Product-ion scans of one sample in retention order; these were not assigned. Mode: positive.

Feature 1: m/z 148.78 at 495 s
#Peak m/z,norm. int.
115.92,228
116.71,999
121.02,83
129.23,42
130.96,115
133.89,204
134.68,603
137.37,32
148.44,118

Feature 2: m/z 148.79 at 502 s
#Peak m/z,norm. int.
116.64,999
130.75,128
132.20,55
133.34,111
134.55,300

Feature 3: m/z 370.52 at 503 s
#Peak m/z,norm. int.
240.60,62
258.68,34
282.79,137
284.51,130
323.11,91
323.75,72
324.80,44
354.82,999

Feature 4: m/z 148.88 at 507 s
#Peak m/z,norm. int.
84.85,31
87.87,35
104.94,22
116.53,999
130.62,66
133.50,132
134.78,185

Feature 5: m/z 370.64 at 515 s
#Peak m/z,norm. int.
128.81,153
176.60,148
225.63,530
258.42,158
284.48,560
310.67,467
312.77,315
334.95,493
353.40,51
354.90,999

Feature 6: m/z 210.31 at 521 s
#Peak m/z,norm. int.
85.86,144
139.01,193
156.67,216
163.30,705
177.73,999
179.55,109
182.50,65
192.00,644
192.74,282
194.18,204
195.46,414
201.53,55

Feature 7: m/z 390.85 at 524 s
#Peak m/z,norm. int.
112.76,20
148.39,74
149.04,999
165.61,50
166.73,465
260.28,245
278.78,870
331.63,22

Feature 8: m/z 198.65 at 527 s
#Peak m/z,norm. int.
85.01,268
95.14,144
110.16,59
112.56,107
134.84,339
152.79,42
160.48,127
162.65,675
165.79,527
166.69,999
171.11,83
180.18,31
180.86,541
183.62,345
184.67,139

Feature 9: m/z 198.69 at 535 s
#Peak m/z,norm. int.
126.75,305
137.26,23
141.93,80
144.97,40
153.95,89
162.78,616
165.72,348
166.69,999
170.88,79
180.18,433
181.01,247
182.68,62
183.53,336
184.43,201
185.68,248

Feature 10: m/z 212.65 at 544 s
#Peak m/z,norm. int.
81.00,251
94.45,300
106.92,166
120.94,82
150.07,129
154.76,267
165.13,999
165.90,64
166.97,343
184.85,40
194.89,868
198.60,313

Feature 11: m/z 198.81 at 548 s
#Peak m/z,norm. int.
84.86,88
110.88,95
118.68,204
122.90,70
151.73,63
152.62,54
156.78,346
163.05,442
165.87,222
166.65,999
171.07,95
179.60,302
180.75,920
181.38,151
183.67,155
184.55,391
198.68,49

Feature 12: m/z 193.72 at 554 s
#Peak m/z,norm. int.
92.60,66
104.86,125
116.34,63
146.69,194
158.80,90
161.64,786
164.67,143
165.51,159
175.13,100
179.10,476
179.72,999
193.60,202

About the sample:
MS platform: LCQ Advantage
Preparation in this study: Culture extracts fractionated into seven fractions (A-G), each run in triplicate; LC-MS/MS on an LCQ Advantage ion trap.
Run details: run type: medium control; treatment: untreated
Study: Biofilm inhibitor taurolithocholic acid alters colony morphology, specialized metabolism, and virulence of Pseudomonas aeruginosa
